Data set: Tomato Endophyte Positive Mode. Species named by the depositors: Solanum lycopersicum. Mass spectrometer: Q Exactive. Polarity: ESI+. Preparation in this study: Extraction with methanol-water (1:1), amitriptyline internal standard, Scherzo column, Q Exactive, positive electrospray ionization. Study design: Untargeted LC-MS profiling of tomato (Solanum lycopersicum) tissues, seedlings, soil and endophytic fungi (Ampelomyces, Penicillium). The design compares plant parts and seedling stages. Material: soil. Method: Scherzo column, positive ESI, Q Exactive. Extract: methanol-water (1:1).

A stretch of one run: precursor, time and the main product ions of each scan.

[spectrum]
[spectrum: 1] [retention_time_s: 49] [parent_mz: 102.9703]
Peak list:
m=84.960 h=100.00
m=102.970 h=25.49

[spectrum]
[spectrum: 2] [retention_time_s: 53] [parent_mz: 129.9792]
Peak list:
m=107.001 h=100.00
m=102.022 h=99.76
m=88.953 h=64.26
m=88.990 h=46.07
m=120.033 h=36.11
m=70.980 h=21.52
m=125.011 h=19.37
m=84.012 h=16.92
m=106.963 h=12.60
m=112.006 h=5.41
m=100.024 h=4.42
m=84.081 h=4.27

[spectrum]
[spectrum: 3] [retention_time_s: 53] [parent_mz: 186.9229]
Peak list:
m=176.939 h=100.00
m=84.960 h=41.80
m=158.928 h=27.22
m=177.007 h=25.76
m=102.970 h=11.65
m=130.933 h=10.00
m=158.997 h=9.66
m=120.981 h=6.97
m=148.944 h=6.10
m=146.997 h=5.14
m=134.997 h=4.16

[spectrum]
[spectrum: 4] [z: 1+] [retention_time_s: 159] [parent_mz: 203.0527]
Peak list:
m=203.053 h=100.00
m=84.960 h=30.44
m=120.981 h=15.44
m=102.970 h=10.32
m=121.017 h=5.58
m=192.911 h=3.80
m=103.007 h=2.43
m=138.991 h=1.52
m=83.049 h=1.45
m=139.028 h=1.28

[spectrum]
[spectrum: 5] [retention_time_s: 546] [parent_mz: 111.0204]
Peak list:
m=88.004 h=100.00
m=97.010 h=77.98
m=83.049 h=6.81
m=93.070 h=4.54
m=106.015 h=4.18
m=89.002 h=4.14

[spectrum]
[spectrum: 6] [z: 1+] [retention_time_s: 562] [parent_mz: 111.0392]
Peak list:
m=88.004 h=100.00
m=97.010 h=68.36
m=87.004 h=7.97

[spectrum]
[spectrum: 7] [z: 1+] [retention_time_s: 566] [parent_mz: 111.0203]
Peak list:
m=88.004 h=100.00
m=97.010 h=69.92
m=87.004 h=9.45

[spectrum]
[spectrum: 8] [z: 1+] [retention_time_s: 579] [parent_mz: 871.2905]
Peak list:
m=335.080 h=100.00
m=455.123 h=82.67
m=395.102 h=68.36
m=353.091 h=65.19
m=116.986 h=62.30
m=98.975 h=58.64
m=134.997 h=57.23
m=377.091 h=51.42
m=158.997 h=50.78
m=177.007 h=45.36
m=311.080 h=22.28
m=293.070 h=21.74
m=359.081 h=19.13
m=317.069 h=18.05
m=265.074 h=17.31
m=249.080 h=16.75
m=267.090 h=16.70
m=219.018 h=16.67
m=371.102 h=12.79
m=291.090 h=9.91
m=635.187 h=7.83
m=275.059 h=7.51

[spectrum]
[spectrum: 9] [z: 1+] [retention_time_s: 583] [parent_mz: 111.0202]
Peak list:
m=88.004 h=100.00
m=97.010 h=71.39
m=87.004 h=10.45

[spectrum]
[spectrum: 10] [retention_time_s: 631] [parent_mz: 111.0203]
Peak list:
m=88.004 h=100.00
m=97.010 h=68.41
m=87.004 h=6.60
m=106.015 h=4.49

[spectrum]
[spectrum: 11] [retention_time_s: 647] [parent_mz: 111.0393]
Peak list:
m=88.004 h=100.00
m=97.010 h=65.77
m=87.004 h=6.27

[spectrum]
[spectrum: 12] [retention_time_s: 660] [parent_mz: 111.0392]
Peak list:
m=88.004 h=100.00
m=97.010 h=68.02
m=87.004 h=7.87
m=106.015 h=4.34

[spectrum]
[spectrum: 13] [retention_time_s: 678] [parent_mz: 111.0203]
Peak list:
m=88.004 h=100.00
m=97.010 h=67.72
m=87.004 h=5.51

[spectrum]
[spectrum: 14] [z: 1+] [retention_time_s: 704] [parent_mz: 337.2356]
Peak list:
m=337.235 h=100.00
m=81.070 h=45.51
m=95.086 h=39.26
m=109.101 h=20.56
m=291.196 h=19.91
m=93.070 h=17.07
m=79.055 h=14.31
m=107.086 h=13.89
m=83.086 h=13.18
m=105.070 h=11.36
m=97.101 h=10.88
m=123.117 h=10.47
m=119.086 h=10.15
m=91.054 h=9.81
m=123.081 h=9.59
m=163.039 h=9.52
m=121.101 h=8.50
m=133.101 h=8.34
m=109.065 h=7.14
m=135.117 h=6.77
m=147.118 h=6.11
m=319.227 h=5.73

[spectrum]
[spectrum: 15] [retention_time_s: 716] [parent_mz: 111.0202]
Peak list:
m=88.004 h=100.00
m=97.010 h=67.72
m=87.004 h=5.46
m=93.070 h=4.17
m=106.015 h=4.07

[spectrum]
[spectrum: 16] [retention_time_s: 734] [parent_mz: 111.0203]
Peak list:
m=88.004 h=100.00
m=97.010 h=69.58
m=87.004 h=6.95
m=106.015 h=4.53
m=93.070 h=4.01

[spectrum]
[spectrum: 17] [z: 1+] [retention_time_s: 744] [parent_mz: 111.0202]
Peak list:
m=88.004 h=100.00
m=97.010 h=68.21
m=87.004 h=7.89
m=93.070 h=4.42

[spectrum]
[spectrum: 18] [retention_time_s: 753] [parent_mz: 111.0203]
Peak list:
m=88.004 h=100.00
m=97.010 h=67.24
m=87.004 h=5.63
m=93.070 h=4.29
m=106.015 h=4.08

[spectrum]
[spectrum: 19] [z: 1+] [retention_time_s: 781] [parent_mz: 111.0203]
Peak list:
m=88.004 h=100.00
m=97.010 h=71.53
m=87.004 h=8.58
m=93.070 h=4.19

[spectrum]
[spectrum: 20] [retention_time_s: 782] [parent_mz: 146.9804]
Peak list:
m=123.965 h=100.00
m=119.049 h=16.17
m=91.054 h=9.85
m=105.954 h=7.20
m=146.981 h=6.87
m=119.086 h=4.53

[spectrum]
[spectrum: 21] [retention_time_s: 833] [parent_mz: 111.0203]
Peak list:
m=88.004 h=100.00
m=97.010 h=72.71
m=87.004 h=12.76
m=93.070 h=5.17

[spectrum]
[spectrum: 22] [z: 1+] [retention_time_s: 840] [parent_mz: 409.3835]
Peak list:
m=95.086 h=100.00
m=109.101 h=76.37
m=409.387 h=58.89
m=81.070 h=51.86
m=123.117 h=40.01
m=137.133 h=35.84
m=121.101 h=32.57
m=149.133 h=31.67
m=135.117 h=30.88
m=163.148 h=30.54
m=107.086 h=29.88
m=156.138 h=25.73
m=133.101 h=24.11
m=191.179 h=23.47
m=105.070 h=17.61
m=93.070 h=17.60
m=147.117 h=17.43
m=83.086 h=16.55
m=203.180 h=16.16
m=205.195 h=15.98
m=189.165 h=15.73
m=119.086 h=15.61

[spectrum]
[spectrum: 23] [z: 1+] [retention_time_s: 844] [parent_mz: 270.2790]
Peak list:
m=225.160 h=100.00
m=270.279 h=34.91
m=168.102 h=30.69
m=207.150 h=15.81
m=98.060 h=10.14
m=140.107 h=8.98
m=126.092 h=7.94
m=158.154 h=7.64
m=71.086 h=5.78
m=167.118 h=5.11

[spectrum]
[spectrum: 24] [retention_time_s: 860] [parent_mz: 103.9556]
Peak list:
m=86.097 h=100.00
m=87.044 h=69.78
m=86.060 h=13.25
m=87.100 h=6.73

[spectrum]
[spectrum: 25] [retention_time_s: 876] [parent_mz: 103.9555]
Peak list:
m=87.044 h=100.00
m=86.097 h=93.34
m=76.035 h=19.03

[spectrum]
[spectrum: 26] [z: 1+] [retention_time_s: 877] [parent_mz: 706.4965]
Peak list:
m=607.393 h=100.00
m=495.266 h=75.83
m=327.078 h=67.97
m=663.455 h=67.68
m=551.330 h=63.28
m=439.204 h=49.68
m=383.140 h=37.65

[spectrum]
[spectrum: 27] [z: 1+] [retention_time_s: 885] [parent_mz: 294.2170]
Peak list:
m=294.217 h=100.00
m=249.160 h=64.55
m=125.071 h=22.84
m=221.165 h=16.78
m=137.071 h=13.23

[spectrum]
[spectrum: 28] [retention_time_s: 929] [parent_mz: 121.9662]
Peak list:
m=79.018 h=100.00
m=88.023 h=59.06
m=70.013 h=12.36

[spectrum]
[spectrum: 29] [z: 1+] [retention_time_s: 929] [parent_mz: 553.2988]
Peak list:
m=219.024 h=100.00
m=553.298 h=74.61
m=416.970 h=29.81
m=348.983 h=27.10
m=90.977 h=15.22
m=165.091 h=9.28
m=354.886 h=8.40
m=220.028 h=4.14

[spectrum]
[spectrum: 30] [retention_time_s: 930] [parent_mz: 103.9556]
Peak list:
m=86.097 h=100.00
m=87.100 h=12.89
m=81.015 h=10.50
m=90.020 h=4.39

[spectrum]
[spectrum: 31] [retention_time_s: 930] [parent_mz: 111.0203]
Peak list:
m=88.004 h=100.00
m=97.010 h=66.75

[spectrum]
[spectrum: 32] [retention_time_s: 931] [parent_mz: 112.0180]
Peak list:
m=89.002 h=100.00
m=98.007 h=68.75
m=98.017 h=9.63
m=88.004 h=9.25
m=97.010 h=7.06

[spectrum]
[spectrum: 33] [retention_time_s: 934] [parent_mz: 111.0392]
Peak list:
m=88.004 h=100.00
m=97.010 h=64.45
m=87.004 h=5.18
m=83.049 h=4.19

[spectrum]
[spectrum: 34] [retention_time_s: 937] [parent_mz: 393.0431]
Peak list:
m=247.043 h=100.00
m=231.012 h=74.80
m=163.039 h=51.46
m=147.044 h=32.96
m=205.002 h=11.94
m=185.021 h=11.39
m=135.045 h=10.28
m=186.992 h=7.70
m=149.024 h=7.60
m=145.029 h=7.55
m=229.032 h=7.26
m=229.003 h=6.71
m=169.026 h=6.46
m=161.012 h=5.76

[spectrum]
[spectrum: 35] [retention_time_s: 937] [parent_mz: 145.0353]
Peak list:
m=122.019 h=100.00
m=121.966 h=37.18
m=99.044 h=23.51
m=97.008 h=17.27
m=71.049 h=5.92
m=127.039 h=5.04
m=100.076 h=4.30

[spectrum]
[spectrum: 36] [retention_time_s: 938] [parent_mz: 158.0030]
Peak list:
m=125.003 h=100.00
m=97.008 h=67.58
m=106.992 h=27.71
m=78.997 h=8.61
m=112.112 h=6.29
m=112.076 h=6.10
m=148.019 h=4.18

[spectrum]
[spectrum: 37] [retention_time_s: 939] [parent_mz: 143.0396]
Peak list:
m=120.024 h=100.00
m=97.008 h=45.95
m=79.018 h=13.62
m=88.023 h=9.61
m=102.013 h=5.58
m=78.997 h=5.55

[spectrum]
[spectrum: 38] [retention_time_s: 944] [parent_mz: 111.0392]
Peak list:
m=88.004 h=100.00
m=97.010 h=75.29
m=83.049 h=6.50
m=79.018 h=5.60
m=87.004 h=5.58

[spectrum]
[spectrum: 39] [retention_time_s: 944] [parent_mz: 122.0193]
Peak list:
m=79.018 h=100.00
m=122.019 h=97.51
m=88.023 h=69.53
m=97.008 h=39.60
m=70.013 h=11.53
m=99.003 h=5.73
m=116.966 h=5.56
m=78.997 h=5.46

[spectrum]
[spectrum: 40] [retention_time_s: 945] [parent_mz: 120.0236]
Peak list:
m=97.008 h=100.00
m=120.024 h=88.82
m=102.091 h=20.81
m=78.997 h=10.55
m=102.013 h=4.84
m=78.931 h=4.44

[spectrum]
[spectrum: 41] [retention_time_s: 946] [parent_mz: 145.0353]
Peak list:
m=122.019 h=100.00
m=99.044 h=28.76
m=121.966 h=17.70
m=97.008 h=17.55
m=127.039 h=6.93
m=71.050 h=6.76

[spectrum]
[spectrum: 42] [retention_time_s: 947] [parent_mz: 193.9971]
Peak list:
m=135.044 h=100.00
m=107.049 h=13.65
m=166.087 h=12.71
m=125.000 h=11.24
m=148.076 h=8.53
m=100.025 h=7.87
m=134.005 h=6.57
m=158.997 h=5.48
m=87.044 h=5.30
m=161.012 h=5.27
m=189.007 h=4.76
m=108.045 h=4.52
m=152.071 h=4.27
m=105.070 h=4.23
m=176.071 h=4.18
m=149.060 h=4.12
m=139.003 h=4.06

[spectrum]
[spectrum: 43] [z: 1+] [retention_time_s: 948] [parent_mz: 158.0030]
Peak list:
m=125.003 h=100.00
m=97.008 h=69.68
m=106.992 h=29.88
m=78.997 h=7.61
m=112.112 h=6.95
m=112.076 h=5.36
m=84.045 h=4.60

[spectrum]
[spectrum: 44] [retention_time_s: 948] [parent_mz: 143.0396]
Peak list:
m=120.024 h=100.00
m=97.008 h=47.58
m=79.018 h=10.40
m=88.023 h=7.22
m=78.997 h=6.19
m=102.013 h=4.81

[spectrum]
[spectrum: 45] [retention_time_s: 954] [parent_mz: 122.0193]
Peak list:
m=122.019 h=100.00
m=97.008 h=39.26
m=79.018 h=26.05
m=88.023 h=18.87
m=78.997 h=5.24
m=116.966 h=4.42
m=99.003 h=4.24
m=70.013 h=3.76
m=80.931 h=3.12
m=120.024 h=3.08
m=98.942 h=2.38
m=104.008 h=1.85

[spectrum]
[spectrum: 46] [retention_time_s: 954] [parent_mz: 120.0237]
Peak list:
m=97.008 h=100.00
m=120.024 h=92.72
m=102.092 h=12.81
m=78.997 h=9.14
m=102.013 h=4.19

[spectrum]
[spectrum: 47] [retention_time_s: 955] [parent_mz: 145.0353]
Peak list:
m=122.019 h=100.00
m=99.044 h=57.57
m=97.008 h=16.91
m=121.966 h=14.78
m=71.049 h=13.61
m=127.039 h=12.55
m=81.034 h=5.07
m=85.029 h=4.91

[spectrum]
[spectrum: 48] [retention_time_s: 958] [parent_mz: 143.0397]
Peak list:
m=120.024 h=100.00
m=97.008 h=46.68
m=79.018 h=6.14
m=78.997 h=5.45
m=102.013 h=4.74
m=88.023 h=4.61
m=125.024 h=4.10
